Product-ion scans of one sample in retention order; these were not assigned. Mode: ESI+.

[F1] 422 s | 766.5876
184.0735 : 100% | 185.0798 : 7% | 288.9313 : 8% | 301.1273 : 8% | 307.2327 : 13% | 354.9325 : 4% |
356.8999 : 8% | 369.1968 : 7% | 387.2315 : 8% | 389.2667 : 7% | 399.2512 : 19% | 400.2430 : 6% |
401.1712 : 7% | 413.2712 : 11% | 440.2501 : 13% | 450.8315 : 6% | 493.0699 : 4% | 534.9322 : 9% |
561.3868 : 10% | 563.4398 : 7% | 606.7625 : 5% | 619.0106 : 6% | 623.7831 : 4% | 624.7676 : 6% |
643.8033 : 12% | 662.7302 : 7% | 667.3646 : 7% | 682.4146 : 6% | 684.7664 : 4% | 684.8185 : 4% |
685.7511 : 8% | 686.9554 : 5% | 687.7798 : 4% | 710.6604 : 7% | 729.2161 : 4% | 766.5764 : 28%

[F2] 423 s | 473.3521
95.8837 : 63% | 125.0266 : 93% | 128.9489 : 85% | 149.0459 : 95% | 185.0422 : 85% | 186.9257 : 80% |
207.0641 : 85% | 223.0621 : 67% | 259.9424 : 82% | 292.0966 : 70% | 310.3771 : 82% | 321.8445 : 75% |
322.8235 : 83% | 324.8541 : 80% | 325.1411 : 100% | 331.0349 : 58% | 332.1511 : 73% | 338.8986 : 92% |
368.9832 : 67% | 369.1362 : 65% | 374.8862 : 67% | 378.8424 : 78% | 379.4004 : 93% | 390.2259 : 70% |
397.8701 : 83% | 405.1758 : 90% | 412.8956 : 97% | 425.2601 : 57% | 426.8499 : 83% | 427.1336 : 67% |
434.2249 : 82% | 443.8785 : 65% | 448.8230 : 52% | 456.8058 : 87% | 458.2105 : 95% | 471.3347 : 72%

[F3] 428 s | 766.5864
104.1068 : 11% | 107.9655 : 9% | 125.0063 : 12% | 137.0588 : 9% | 156.0455 : 5% | 184.0732 : 100% |
185.0805 : 9% | 186.0774 : 7% | 241.1516 : 5% | 288.9244 : 8% | 362.9179 : 5% | 379.1322 : 6% |
394.8502 : 7% | 414.2831 : 5% | 425.9162 : 10% | 441.1564 : 6% | 469.8659 : 9% | 482.3721 : 6% |
522.8265 : 9% | 561.3488 : 6% | 562.8162 : 8% | 567.8129 : 6% | 585.4949 : 6% | 600.8011 : 6% |
606.7504 : 6% | 608.6903 : 7% | 626.7487 : 7% | 637.7376 : 9% | 642.1932 : 8% | 659.7105 : 7% |
680.7360 : 6% | 681.2709 : 5% | 699.4098 : 8% | 716.7476 : 8% | 746.4547 : 6% | 766.5788 : 9%

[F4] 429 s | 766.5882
184.0729 : 100% | 185.0720 : 8% | 200.7721 : 6% | 288.9180 : 11% | 309.2734 : 10% | 413.2795 : 9% |
424.8946 : 5% | 436.8453 : 11% | 482.3551 : 12% | 495.1493 : 9% | 530.8346 : 4% | 553.3013 : 8% |
555.6866 : 8% | 556.8319 : 9% | 561.3635 : 9% | 564.8015 : 9% | 573.7426 : 7% | 587.0424 : 7% |
605.7681 : 8% | 615.2487 : 15% | 625.7234 : 6% | 627.3375 : 6% | 631.7516 : 7% | 649.7609 : 8% |
680.7575 : 5% | 686.6847 : 6% | 728.7275 : 12% | 766.5768 : 25%

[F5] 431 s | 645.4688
46.9790 : 40% | 104.1107 : 100% | 105.1166 : 60% | 131.0888 : 50% | 132.1033 : 57% | 133.0856 : 43% |
166.0972 : 68% | 178.1104 : 34% | 184.0718 : 55% | 199.0025 : 39% | 221.0501 : 47% | 234.1452 : 33% |
291.2062 : 45% | 305.9091 : 32% | 315.1745 : 77% | 315.2416 : 39% | 367.2346 : 34% | 387.8590 : 33% |
391.2607 : 43% | 396.7556 : 62% | 399.9133 : 29% | 412.2450 : 40% | 447.8793 : 47% | 450.9211 : 40% |
461.8903 : 32% | 512.7563 : 39% | 530.7756 : 34% | 575.8140 : 30% | 608.8784 : 42% | 626.1624 : 39% |
627.1240 : 34% | 635.6401 : 29% | 641.7207 : 29% | 642.1746 : 33% | 643.1583 : 34% | 643.2593 : 36%

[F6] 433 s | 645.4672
104.1083 : 100% | 122.9855 : 32% | 221.1329 : 43% | 252.1407 : 40% | 300.9862 : 33% | 301.1968 : 30% |
304.1884 : 38% | 317.2304 : 37% | 318.0604 : 28% | 335.8937 : 31% | 345.2664 : 32% | 358.7563 : 37% |
365.1247 : 45% | 374.8823 : 34% | 438.7695 : 28% | 452.7950 : 25% | 463.1398 : 28% | 474.0606 : 39% |
494.8309 : 24% | 499.1922 : 24% | 513.1752 : 37% | 516.7837 : 43% | 516.8470 : 28% | 530.7983 : 22% |
536.7618 : 36% | 549.7916 : 22% | 552.0759 : 39% | 552.9039 : 25% | 558.7359 : 24% | 562.3876 : 30% |
585.3419 : 31% | 588.4081 : 31% | 593.8177 : 31% | 603.1118 : 28% | 626.5257 : 28% | 643.4205 : 25%

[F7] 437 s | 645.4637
104.1068 : 100% | 129.0689 : 16% | 132.1040 : 56% | 136.1219 : 18% | 143.0934 : 12% | 326.9852 : 14% |
327.2286 : 17% | 354.1729 : 18% | 369.1521 : 17% | 415.8617 : 21% | 417.8242 : 16% | 433.8732 : 13% |
436.8422 : 16% | 450.7864 : 13% | 491.1773 : 13% | 504.1721 : 14% | 505.1788 : 14% | 525.8177 : 13% |
527.0552 : 17% | 530.9184 : 16% | 534.7727 : 12% | 537.6299 : 19% | 547.6667 : 15% | 560.7332 : 19% |
561.6761 : 16% | 571.1727 : 17% | 577.0761 : 15% | 577.6786 : 14% | 580.0872 : 13% | 580.5090 : 12% |
590.1773 : 26% | 591.1834 : 12% | 598.1427 : 13% | 600.1546 : 15% | 621.1508 : 12% | 643.9214 : 22%

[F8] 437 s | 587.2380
137.0616 : 65% | 184.0779 : 67% | 227.0947 : 28% | 330.9811 : 52% | 368.9150 : 43% | 413.2124 : 41% |
427.2783 : 100% | 430.8110 : 48% | 443.8079 : 32% | 456.2282 : 59% | 467.2097 : 37% | 470.8560 : 54% |
479.8202 : 27% | 483.2221 : 65% | 485.2278 : 42% | 488.8821 : 38% | 505.7866 : 38% | 509.7824 : 28% |
512.1667 : 27% | 512.2297 : 61% | 515.2068 : 51% | 522.7783 : 34% | 525.1790 : 43% | 527.1943 : 34% |
528.2209 : 49% | 543.2280 : 70% | 544.2164 : 53% | 544.2706 : 53% | 545.2568 : 23% | 548.8317 : 49% |
567.7485 : 49% | 584.7026 : 63% | 585.2177 : 38%

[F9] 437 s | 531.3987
95.0148 : 15% | 104.1112 : 12% | 140.9589 : 17% | 158.9608 : 13% | 194.9305 : 13% | 227.9532 : 12% |
236.9187 : 11% | 241.9133 : 11% | 253.1248 : 12% | 281.0939 : 6% | 306.0905 : 16% | 306.8849 : 5% |
325.8885 : 16% | 332.9101 : 14% | 334.0804 : 20% | 341.1708 : 18% | 350.1879 : 14% | 353.6862 : 6% |
358.8587 : 13% | 365.1138 : 17% | 367.1948 : 18% | 368.1982 : 15% | 409.8004 : 15% | 413.4950 : 11% |
428.8058 : 16% | 431.0217 : 11% | 434.8479 : 13% | 434.8977 : 12% | 447.2651 : 15% | 448.8533 : 9% |
449.1991 : 12% | 462.9093 : 14% | 473.3012 : 10% | 473.3423 : 15% | 488.8161 : 16% | 531.3939 : 100%

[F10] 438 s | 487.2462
119.0126 : 11% | 139.0093 : 15% | 154.0290 : 11% | 184.9504 : 21% | 205.0504 : 16% | 223.0640 : 13% |
231.0889 : 16% | 252.2233 : 15% | 256.9004 : 12% | 282.9287 : 16% | 306.9162 : 16% | 312.8895 : 14% |
328.8628 : 19% | 335.0377 : 16% | 339.4123 : 11% | 343.1218 : 11% | 349.0641 : 16% | 350.8884 : 13% |
366.0499 : 11% | 367.1951 : 100% | 368.2008 : 77% | 369.2056 : 23% | 371.1776 : 10% | 383.1510 : 15% |
385.2118 : 15% | 392.8886 : 13% | 402.8563 : 21% | 406.1986 : 13% | 419.2085 : 12% | 424.0346 : 13% |
427.2659 : 11% | 447.3282 : 16% | 448.2126 : 14% | 467.1752 : 10% | 471.3095 : 11% | 485.3710 : 15%

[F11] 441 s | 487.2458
109.1019 : 7% | 112.9851 : 7% | 161.0045 : 8% | 171.1232 : 8% | 180.0411 : 6% | 190.1008 : 6% |
191.0432 : 6% | 195.1221 : 6% | 221.1240 : 8% | 230.0702 : 6% | 240.9142 : 5% | 256.0841 : 7% |
271.1040 : 7% | 293.1622 : 6% | 301.0415 : 5% | 316.1114 : 5% | 322.1053 : 7% | 340.0134 : 10% |
352.2088 : 5% | 367.1942 : 100% | 368.2000 : 25% | 369.1935 : 12% | 385.1967 : 6% | 388.2118 : 6% |
398.0846 : 9% | 401.2077 : 8% | 403.2765 : 10% | 404.8915 : 7% | 407.6794 : 8% | 413.1667 : 5% |
421.2437 : 9% | 424.2349 : 8% | 424.8992 : 6% | 437.1994 : 6% | 447.2308 : 6% | 485.3456 : 6%

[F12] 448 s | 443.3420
121.1015 : 72% | 131.0023 : 59% | 135.0049 : 91% | 140.9635 : 86% | 180.8940 : 39% | 232.1639 : 81% |
252.9220 : 61% | 260.9511 : 73% | 271.0484 : 75% | 281.9452 : 89% | 301.3698 : 64% | 304.8902 : 97% |
328.8734 : 100% | 332.1223 : 44% | 341.1884 : 58% | 345.4294 : 31% | 362.8354 : 81% | 373.1507 : 84% |
387.3576 : 95% | 400.0249 : 64% | 406.0218 : 28% | 407.9248 : 45% | 415.3542 : 36%

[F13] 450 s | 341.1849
91.0586 : 49% | 97.9684 : 49% | 102.0482 : 52% | 105.0034 : 59% | 106.0737 : 50% | 107.0907 : 49% |
110.9769 : 48% | 119.0163 : 46% | 124.9904 : 58% | 128.9851 : 50% | 133.9940 : 53% | 151.0401 : 46% |
160.0288 : 100% | 165.0204 : 77% | 166.0277 : 59% | 167.0347 : 87% | 171.0348 : 49% | 173.1338 : 46% |
188.9256 : 55% | 191.0378 : 55% | 193.0558 : 50% | 197.0562 : 46% | 205.0523 : 89% | 207.0355 : 53% |
209.0564 : 64% | 223.0627 : 72% | 231.0668 : 50% | 251.0977 : 90% | 257.0947 : 49% | 258.0050 : 50% |
259.0610 : 50% | 263.0966 : 57% | 272.9553 : 60% | 285.1085 : 54% | 303.1308 : 47% | 325.1952 : 49%

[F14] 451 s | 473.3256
93.0722 : 4% | 105.0718 : 7% | 109.1002 : 4% | 117.0687 : 5% | 121.1056 : 4% | 133.1028 : 8% |
135.1120 : 4% | 136.1241 : 4% | 147.1175 : 10% | 159.1054 : 4% | 161.1272 : 12% | 162.1353 : 4% |
171.1181 : 4% | 171.1415 : 4% | 173.1268 : 6% | 175.1443 : 7% | 183.1198 : 5% | 190.1639 : 4% |
198.1416 : 5% | 201.1250 : 4% | 203.1765 : 4% | 207.0728 : 8% | 213.0462 : 5% | 231.1704 : 4% |
248.1685 : 4% | 267.2119 : 4% | 273.1165 : 4% | 285.2195 : 4% | 292.9136 : 4% | 303.2309 : 6% |
341.1765 : 100% | 342.1806 : 35% | 345.1734 : 5% | 347.1880 : 4% | 359.1818 : 8% | 360.1925 : 4%

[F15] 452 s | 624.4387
95.0865 : 14% | 101.0594 : 18% | 123.1158 : 14% | 133.1005 : 20% | 150.0584 : 14% | 157.0968 : 31% |
160.1220 : 18% | 161.0980 : 14% | 161.1292 : 23% | 162.1379 : 20% | 163.1226 : 16% | 175.1112 : 15% |
175.1613 : 16% | 185.1262 : 15% | 193.1202 : 17% | 197.1372 : 14% | 198.1108 : 16% | 199.1542 : 19% |
201.1617 : 14% | 205.1157 : 17% | 261.2019 : 16% | 303.2302 : 23% | 304.2292 : 16% | 322.2054 : 22% |
331.2282 : 16% | 341.1792 : 100% | 342.1795 : 47% | 343.2100 : 16% | 345.1668 : 15% | 359.1760 : 20% |
360.1780 : 17% | 477.1512 : 15% | 510.1505 : 14% | 533.2867 : 16% | 586.1467 : 15% | 622.0059 : 22%

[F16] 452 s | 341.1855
107.9865 : 46% | 110.9759 : 74% | 119.0603 : 61% | 120.9942 : 49% | 130.0520 : 48% | 133.1041 : 47% |
148.1219 : 53% | 153.0253 : 53% | 154.0314 : 50% | 162.1405 : 46% | 165.0204 : 51% | 172.0097 : 57% |
173.0658 : 49% | 177.0550 : 50% | 186.9804 : 48% | 187.0076 : 77% | 189.0292 : 51% | 195.0695 : 47% |
197.0591 : 57% | 201.0452 : 61% | 203.0348 : 45% | 204.0598 : 54% | 205.0902 : 52% | 206.0632 : 47% |
223.0643 : 47% | 229.0723 : 58% | 231.0656 : 58% | 246.1288 : 63% | 251.0967 : 100% | 259.1156 : 58% |
259.1381 : 50% | 266.1127 : 53% | 267.2080 : 53% | 299.1629 : 52% | 303.1137 : 47% | 314.3733 : 55%

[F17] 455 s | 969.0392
333.2112 : 9% | 334.2838 : 9% | 335.2561 : 11% | 336.1437 : 13% | 336.2296 : 10% | 336.2578 : 20% |
337.0941 : 15% | 337.1754 : 8% | 337.2047 : 9% | 337.2741 : 10% | 338.1226 : 10% | 338.1738 : 13% |
339.1371 : 11% | 339.2423 : 15% | 339.2910 : 9% | 340.2443 : 13% | 342.2631 : 9% | 392.2061 : 11% |
403.2755 : 13% | 553.3233 : 20% | 554.3419 : 11% | 653.3488 : 100% | 653.8448 : 21% | 653.9731 : 16% |
654.3459 : 38% | 654.8562 : 11% | 655.0942 : 9% | 655.3500 : 30% | 656.3367 : 10% | 684.5388 : 10% |
691.2827 : 14% | 791.5966 : 9% | 883.8213 : 10% | 920.9931 : 10% | 925.4557 : 15% | 939.0121 : 8%

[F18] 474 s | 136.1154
94.0645 : 17% | 106.0667 : 37% | 107.0639 : 18% | 120.0827 : 45% | 121.0898 : 100% | 134.0948 : 19%

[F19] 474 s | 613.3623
119.0877 : 45% | 145.1053 : 44% | 155.0852 : 35% | 155.1075 : 31% | 157.1069 : 29% | 163.1146 : 48% |
175.1148 : 27% | 181.1185 : 37% | 185.1342 : 31% | 187.1169 : 38% | 195.1230 : 28% | 199.0810 : 30% |
209.0983 : 40% | 209.1340 : 25% | 211.1499 : 36% | 212.1560 : 30% | 221.1291 : 26% | 225.1640 : 52% |
235.1469 : 34% | 245.1297 : 42% | 247.1458 : 30% | 249.1529 : 31% | 263.1730 : 27% | 267.1469 : 32% |
272.1579 : 32% | 287.1782 : 23% | 301.1756 : 28% | 311.1668 : 25% | 319.2076 : 36% | 327.1623 : 23% |
349.2168 : 29% | 367.2061 : 34% | 369.1740 : 29% | 385.2138 : 28% | 535.3211 : 23% | 553.3282 : 100%

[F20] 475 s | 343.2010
105.0022 : 83% | 105.0728 : 92% | 108.9998 : 50% | 112.9939 : 62% | 115.0082 : 50% | 121.0999 : 59% |
122.1063 : 50% | 143.9781 : 51% | 144.9966 : 52% | 145.0311 : 92% | 145.1008 : 50% | 153.0224 : 79% |
155.0081 : 47% | 161.0320 : 47% | 164.1074 : 54% | 172.0954 : 63% | 175.0411 : 50% | 175.0856 : 73% |
191.0346 : 51% | 193.0582 : 100% | 199.0499 : 58% | 202.0401 : 56% | 205.0522 : 56% | 205.0896 : 54% |
218.9244 : 54% | 219.0246 : 45% | 221.0556 : 47% | 226.9471 : 46% | 231.0912 : 49% | 235.0683 : 45% |
261.0856 : 47% | 263.0924 : 92% | 269.2226 : 47% | 290.1741 : 46% | 327.2001 : 45% | 341.2036 : 45%

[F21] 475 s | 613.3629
105.0687 : 24% | 109.1026 : 23% | 119.0849 : 37% | 121.1015 : 35% | 149.0601 : 30% | 161.0598 : 26% |
163.1108 : 21% | 167.1064 : 20% | 171.1137 : 31% | 173.1282 : 33% | 180.0995 : 22% | 181.1051 : 23% |
181.1232 : 53% | 184.0956 : 20% | 196.1219 : 25% | 211.0779 : 21% | 211.1478 : 100% | 225.1629 : 25% |
226.1668 : 30% | 233.1247 : 22% | 235.1516 : 22% | 249.1704 : 27% | 255.1369 : 24% | 275.1840 : 29% |
277.1486 : 25% | 291.2085 : 29% | 311.1637 : 21% | 319.2017 : 71% | 323.1645 : 29% | 372.2047 : 27% |
383.2072 : 23% | 398.2278 : 21% | 469.2642 : 21% | 479.1563 : 22% | 553.3317 : 61% | 554.3256 : 22%

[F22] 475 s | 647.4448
121.1012 : 4% | 124.9975 : 3% | 161.0926 : 3% | 181.1254 : 4% | 199.1454 : 4% | 211.1387 : 3% |
230.1694 : 3% | 233.1135 : 4% | 239.1409 : 3% | 259.1149 : 4% | 264.1462 : 5% | 289.1614 : 4% |
292.1982 : 3% | 293.1549 : 3% | 307.1385 : 4% | 319.2042 : 3% | 327.2179 : 3% | 329.1794 : 3% |
341.8501 : 3% | 342.1740 : 3% | 342.3986 : 4% | 343.1941 : 100% | 343.2830 : 4% | 344.1988 : 20% |
344.2703 : 3% | 345.1943 : 6% | 349.1956 : 4% | 361.2060 : 19% | 362.2089 : 7% | 363.2041 : 7% |
465.2444 : 4% | 479.1537 : 3% | 547.4741 : 3% | 559.1491 : 3% | 627.2174 : 3% | 645.4202 : 4%

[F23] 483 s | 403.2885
125.0022 : 17% | 125.0645 : 10% | 153.0203 : 18% | 162.9498 : 17% | 167.1454 : 10% | 171.0348 : 10% |
179.1464 : 24% | 184.0717 : 11% | 188.9120 : 10% | 207.0356 : 8% | 208.0075 : 20% | 210.9599 : 12% |
224.9165 : 12% | 227.0526 : 9% | 263.9754 : 7% | 292.2295 : 7% | 317.0393 : 17% | 317.1634 : 9% |
341.1785 : 42% | 342.1786 : 10% | 343.2029 : 10% | 344.1952 : 8% | 345.1669 : 23% | 354.1989 : 10% |
354.8696 : 8% | 355.2408 : 10% | 359.1924 : 12% | 360.2094 : 7% | 363.2845 : 12% | 370.2232 : 10% |
384.8666 : 10% | 385.2757 : 100% | 386.2812 : 24% | 387.2323 : 14% | 387.2830 : 10% | 401.2058 : 10%

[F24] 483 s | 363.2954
91.0568 : 4% | 93.0674 : 4% | 95.0850 : 4% | 107.0838 : 6% | 109.0681 : 5% | 111.0773 : 5% |
119.0820 : 4% | 121.1007 : 9% | 123.0821 : 14% | 124.0814 : 5% | 125.0957 : 4% | 133.1063 : 5% |
135.0859 : 4% | 137.1329 : 4% | 145.0928 : 5% | 147.1178 : 4% | 149.0995 : 5% | 160.9213 : 4% |
163.1531 : 4% | 165.1624 : 5% | 167.1479 : 4% | 177.1661 : 5% | 178.1317 : 4% | 179.1078 : 4% |
179.1436 : 100% | 180.1485 : 14% | 193.1572 : 6% | 195.9570 : 5% | 232.8953 : 5% | 247.2070 : 5% |
257.1172 : 4% | 282.8750 : 5% | 289.2487 : 11% | 300.8773 : 5% | 308.9030 : 5% | 331.2569 : 7%

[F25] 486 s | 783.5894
184.0632 : 8% | 185.0825 : 8% | 226.9591 : 6% | 375.2518 : 7% | 375.9384 : 6% | 385.2696 : 13% |
386.2684 : 6% | 398.1356 : 6% | 400.2072 : 5% | 403.2307 : 5% | 403.2805 : 100% | 404.1783 : 4% |
404.2816 : 30% | 404.7747 : 4% | 404.9149 : 5% | 405.2864 : 18% | 406.2254 : 5% | 406.3097 : 5% |
406.4260 : 4% | 440.8766 : 6% | 488.8322 : 7% | 528.8370 : 7% | 531.8389 : 6% | 545.0461 : 6% |
548.8021 : 5% | 554.2751 : 5% | 576.8688 : 7% | 615.3569 : 6% | 623.8776 : 5% | 630.4664 : 4% |
660.2323 : 7% | 683.6889 : 6% | 713.4857 : 7% | 729.4956 : 6% | 747.1022 : 6% | 780.5638 : 5%

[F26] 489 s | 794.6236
184.0741 : 100% | 185.0717 : 12% | 230.9279 : 10% | 238.9779 : 19% | 345.7136 : 5% | 351.2118 : 16% |
403.2869 : 14% | 404.3065 : 9% | 405.8766 : 17% | 465.3476 : 14% | 469.3487 : 17% | 485.3536 : 9% |
510.3608 : 9% | 522.8587 : 14% | 542.8647 : 7% | 546.7900 : 19% | 559.8696 : 17% | 588.7889 : 11% |
606.5421 : 5% | 614.1136 : 12% | 618.3969 : 10% | 631.2363 : 14% | 637.8738 : 6% | 654.3495 : 13% |
658.7095 : 18% | 675.5332 : 9% | 687.3573 : 17% | 698.7368 : 12% | 711.9556 : 9% | 727.5351 : 10% |
737.8186 : 16% | 766.0477 : 10% | 780.5306 : 5% | 790.5987 : 10% | 792.5865 : 12%

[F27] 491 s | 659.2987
158.9633 : 46% | 163.1176 : 51% | 262.9193 : 60% | 271.1141 : 55% | 295.1970 : 70% | 299.2077 : 100% |
341.1451 : 58% | 345.2115 : 75% | 347.1778 : 69% | 347.9012 : 54% | 350.2065 : 46% | 351.2234 : 66% |
355.2486 : 90% | 362.2332 : 49% | 363.2187 : 82% | 364.2473 : 72% | 366.2022 : 54% | 374.9061 : 70% |
390.8518 : 51% | 391.1942 : 49% | 392.8649 : 87% | 400.2402 : 61% | 417.7714 : 76% | 438.8786 : 45% |
448.8701 : 81% | 454.8621 : 67% | 474.8720 : 46% | 507.7982 : 49% | 514.8049 : 46% | 516.8117 : 42% |
562.8181 : 64% | 582.7697 : 51% | 599.3406 : 54% | 628.3612 : 60% | 638.3179 : 54% | 656.5474 : 52%

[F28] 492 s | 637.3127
132.9664 : 11% | 230.9316 : 10% | 239.0463 : 10% | 240.9176 : 12% | 249.1824 : 11% | 283.1095 : 14% |
295.1065 : 15% | 324.1735 : 16% | 324.9012 : 12% | 337.0211 : 11% | 349.3095 : 12% | 355.0386 : 11% |
370.2005 : 12% | 393.0858 : 24% | 394.1085 : 11% | 394.3100 : 13% | 418.8826 : 13% | 420.9257 : 13% |
440.8362 : 14% | 469.1189 : 19% | 486.1796 : 12% | 519.3756 : 10% | 524.1852 : 10% | 525.1752 : 40% |
525.2512 : 16% | 526.1509 : 10% | 526.2120 : 17% | 558.3088 : 12% | 576.1060 : 11% | 578.2336 : 12% |
581.2360 : 99% | 582.2465 : 45% | 583.2423 : 21% | 635.3397 : 10% | 635.4351 : 10% | 637.3038 : 100%

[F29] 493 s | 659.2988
125.0981 : 80% | 145.0978 : 70% | 181.1272 : 59% | 199.1405 : 59% | 224.1474 : 87% | 226.9479 : 84% |
227.9534 : 74% | 245.1371 : 80% | 275.0971 : 100% | 291.2509 : 74% | 297.1528 : 52% | 317.9049 : 84% |
343.1146 : 67% | 346.2256 : 64% | 347.2632 : 80% | 371.1701 : 66% | 404.8642 : 51% | 406.9131 : 69% |
407.8369 : 75% | 413.1027 : 69% | 424.8671 : 88% | 440.8865 : 44% | 493.9691 : 62% | 500.8132 : 70% |
523.1927 : 69% | 530.7719 : 59% | 531.2351 : 80% | 541.7496 : 69% | 556.8476 : 77% | 591.3966 : 80% |
615.4380 : 64% | 640.5225 : 48% | 656.4355 : 64% | 657.1036 : 46% | 657.3792 : 49% | 657.6700 : 49%

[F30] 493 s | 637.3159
133.0996 : 11% | 173.1314 : 12% | 209.1344 : 11% | 217.2001 : 10% | 226.9537 : 14% | 241.0414 : 16% |
275.1928 : 14% | 277.1806 : 9% | 289.2064 : 12% | 294.9442 : 11% | 296.8716 : 12% | 300.9040 : 10% |
319.2192 : 11% | 337.0188 : 16% | 348.0053 : 13% | 372.2521 : 11% | 378.2701 : 17% | 390.8363 : 11% |
393.0834 : 12% | 394.0889 : 15% | 395.0772 : 14% | 396.8910 : 11% | 400.2046 : 9% | 412.8479 : 11% |
418.9032 : 11% | 434.8647 : 11% | 501.1383 : 10% | 520.7692 : 11% | 525.1838 : 34% | 544.7878 : 9% |
550.9367 : 13% | 552.7787 : 15% | 581.2437 : 100% | 582.2418 : 39% | 583.2509 : 13% | 597.0678 : 10%

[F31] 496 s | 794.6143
184.0737 : 100% | 184.1366 : 10% | 184.8881 : 8% | 185.0776 : 12% | 361.1998 : 12% | 369.1978 : 12% |
373.8509 : 8% | 434.8810 : 11% | 438.8701 : 10% | 460.8604 : 9% | 477.8386 : 10% | 481.2291 : 8% |
522.9009 : 11% | 525.8678 : 9% | 598.2448 : 13% | 598.2935 : 16% | 607.4556 : 11% | 616.8010 : 10% |
618.8588 : 9% | 619.8147 : 10% | 631.4279 : 11% | 632.7538 : 12% | 635.2041 : 7% | 640.7184 : 7% |
686.7330 : 8% | 688.7372 : 9% | 731.4769 : 7% | 732.5060 : 6% | 735.3575 : 12% | 737.5556 : 6% |
739.2753 : 8% | 759.4869 : 7% | 790.5767 : 10% | 792.5828 : 9% | 792.6221 : 11% | 794.6185 : 13%

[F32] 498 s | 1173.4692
546.1521 : 4% | 569.3456 : 2% | 571.2277 : 5% | 587.1188 : 3% | 587.2279 : 100% | 587.3344 : 7% |
587.4259 : 4% | 587.9147 : 4% | 588.2258 : 53% | 588.6580 : 2% | 588.8512 : 3% | 589.0009 : 2% |
589.2368 : 17% | 589.8271 : 2% | 590.2220 : 8% | 590.2596 : 4% | 592.7113 : 2% | 666.7987 : 5% |
695.7618 : 3% | 783.1843 : 3% | 788.5737 : 3% | 794.1946 : 3% | 854.6526 : 2% | 897.6581 : 3% |
1120.9110 : 2%

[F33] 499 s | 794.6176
91.0508 : 13% | 104.1088 : 8% | 124.9974 : 11% | 184.0729 : 100% | 185.0797 : 12% | 226.9559 : 8% |
238.0771 : 9% | 271.1197 : 8% | 302.2172 : 7% | 303.2132 : 12% | 334.8944 : 12% | 338.2058 : 10% |
389.1957 : 9% | 430.3057 : 6% | 435.2863 : 7% | 437.2900 : 8% | 447.9203 : 10% | 460.8546 : 6% |
470.8931 : 8% | 481.2493 : 11% | 518.7888 : 7% | 548.8483 : 12% | 559.1441 : 10% | 587.2155 : 8% |
589.2376 : 7% | 608.0864 : 10% | 662.7912 : 10% | 665.1347 : 10% | 704.6880 : 9% | 707.4114 : 9% |
709.3925 : 11% | 726.3647 : 11% | 732.4868 : 12% | 736.5374 : 7% | 780.5743 : 8% | 792.5720 : 11%

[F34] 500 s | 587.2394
123.0427 : 14% | 179.0567 : 16% | 195.0716 : 14% | 208.1160 : 14% | 219.9326 : 14% | 226.9530 : 13% |
254.8939 : 16% | 297.1894 : 12% | 366.1020 : 13% | 370.2031 : 13% | 402.8310 : 15% | 437.1778 : 13% |
462.1973 : 12% | 481.2072 : 16% | 482.2176 : 15% | 483.2195 : 18% | 484.2287 : 17% | 486.8892 : 15% |
500.2447 : 25% | 501.2275 : 15% | 508.8241 : 16% | 509.1994 : 13% | 511.1984 : 22% | 513.1293 : 16% |
518.3494 : 15% | 526.0898 : 15% | 527.2069 : 41% | 528.2057 : 30% | 529.2026 : 15% | 543.0453 : 15% |
543.2346 : 100% | 544.2207 : 27% | 544.2404 : 18% | 545.2596 : 15% | 559.2408 : 17% | 570.2532 : 14%

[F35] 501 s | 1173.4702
216.0807 : 4% | 226.9534 : 8% | 437.1827 : 4% | 499.5881 : 5% | 586.8403 : 4% | 587.1296 : 6% |
587.2305 : 100% | 587.5975 : 3% | 587.8194 : 6% | 588.2356 : 47% | 589.2469 : 16% | 591.1534 : 2% |
592.7513 : 8% | 663.0129 : 6% | 790.6053 : 8% | 834.4814 : 5% | 884.1994 : 7% | 928.1512 : 4% |
968.8095 : 7% | 977.4887 : 5% | 984.6760 : 3% | 1014.5757 : 6% | 1067.8983 : 5% | 1080.2188 : 6% |
1093.3337 : 6%

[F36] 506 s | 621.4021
181.1266 : 15% | 185.1313 : 13% | 187.1514 : 21% | 197.0055 : 15% | 208.1104 : 15% | 216.9150 : 14% |
225.0981 : 14% | 234.0900 : 20% | 240.9170 : 19% | 252.1404 : 16% | 262.9218 : 14% | 300.8822 : 12% |
314.8560 : 14% | 327.2362 : 14% | 347.2102 : 13% | 353.2137 : 12% | 367.8559 : 11% | 371.1689 : 13% |
379.6946 : 14% | 423.2592 : 26% | 458.2738 : 25% | 471.2922 : 13% | 499.2762 : 11% | 515.3143 : 29% |
529.3176 : 19% | 530.3328 : 11% | 551.2198 : 13% | 561.3963 : 13% | 563.3550 : 68% | 564.3422 : 18% |
565.3529 : 18% | 593.3224 : 13% | 600.7820 : 15% | 604.3885 : 12% | 619.5456 : 11% | 621.3931 : 100%

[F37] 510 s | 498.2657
105.0695 : 16% | 117.0577 : 10% | 121.1056 : 11% | 127.0406 : 10% | 135.0833 : 19% | 135.1249 : 11% |
145.1000 : 10% | 147.0335 : 13% | 159.1171 : 13% | 170.9933 : 10% | 185.1394 : 11% | 193.0949 : 11% |
210.0470 : 11% | 219.0550 : 11% | 220.0613 : 24% | 226.9556 : 31% | 229.0687 : 17% | 229.1561 : 10% |
266.1178 : 17% | 277.0670 : 12% | 280.1299 : 11% | 305.0515 : 12% | 313.1487 : 55% | 314.1470 : 24% |
321.0547 : 11% | 331.1542 : 12% | 332.1397 : 13% | 338.1402 : 10% | 341.1798 : 100% | 342.1752 : 15% |
347.1412 : 69% | 352.1448 : 10% | 359.2595 : 18% | 361.1633 : 55% | 361.6609 : 33% | 370.1688 : 11%

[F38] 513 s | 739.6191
175.9547 : 7% | 184.0759 : 12% | 197.9733 : 6% | 226.9503 : 6% | 248.0146 : 7% | 262.9316 : 10% |
282.1386 : 9% | 315.2095 : 7% | 330.9043 : 5% | 332.9456 : 7% | 335.8461 : 7% | 377.3159 : 9% |
380.2767 : 7% | 381.2971 : 100% | 382.0212 : 6% | 382.3029 : 20% | 383.2982 : 7% | 384.2104 : 11% |
384.6904 : 9% | 385.3347 : 6% | 398.8828 : 11% | 422.3264 : 7% | 543.7835 : 9% | 553.4746 : 6% |
558.7873 : 7% | 588.8955 : 6% | 600.7092 : 7% | 617.8184 : 7% | 618.8428 : 6% | 623.2319 : 6% |
718.5345 : 6% | 718.7586 : 7% | 724.5218 : 7% | 727.7341 : 7% | 736.4995 : 13% | 737.4623 : 6%

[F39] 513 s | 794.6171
125.0043 : 8% | 135.1250 : 10% | 156.1800 : 9% | 158.9689 : 8% | 171.1153 : 7% | 184.0737 : 100% |
185.0725 : 21% | 192.1449 : 11% | 200.9527 : 8% | 226.9593 : 8% | 253.1655 : 7% | 278.1847 : 7% |
286.2283 : 12% | 301.2174 : 7% | 331.2158 : 6% | 333.2399 : 7% | 363.9808 : 9% | 365.2158 : 13% |
381.3059 : 8% | 382.3131 : 10% | 518.5268 : 6% | 528.8970 : 9% | 572.7755 : 10% | 627.7665 : 7% |
645.8001 : 6% | 652.7830 : 7% | 673.1513 : 11% | 680.7266 : 8% | 728.4700 : 6% | 732.7519 : 7% |
739.4365 : 9% | 790.5546 : 7% | 790.6217 : 6% | 791.5596 : 19% | 791.7077 : 7% | 792.5824 : 12%

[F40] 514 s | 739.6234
184.0715 : 16% | 204.0395 : 10% | 214.0784 : 13% | 226.9504 : 12% | 228.9635 : 13% | 235.1357 : 19% |
242.9354 : 10% | 243.9378 : 14% | 262.9285 : 20% | 264.9136 : 11% | 273.1951 : 17% | 300.9757 : 8% |
326.8910 : 11% | 330.9099 : 14% | 344.8781 : 14% | 381.2995 : 100% | 381.9941 : 10% | 382.2855 : 18% |
398.8889 : 13% | 407.3658 : 15% | 422.9280 : 21% | 427.2075 : 19% | 447.9042 : 11% | 449.8902 : 16% |
450.8193 : 16% | 505.7677 : 16% | 533.1253 : 10% | 542.7585 : 10% | 548.2526 : 11% | 551.8185 : 27% |
596.7892 : 12% | 605.3962 : 13% | 606.3661 : 9% | 695.0807 : 15% | 736.4684 : 9% | 736.5442 : 10%

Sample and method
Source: Porites compressa
Instrument: maXis
Sample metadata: health: bleached; method: maXis; material: coral
Title: Coral Workshop Data Hawaii Institute of Marine Biology
Tags: coral
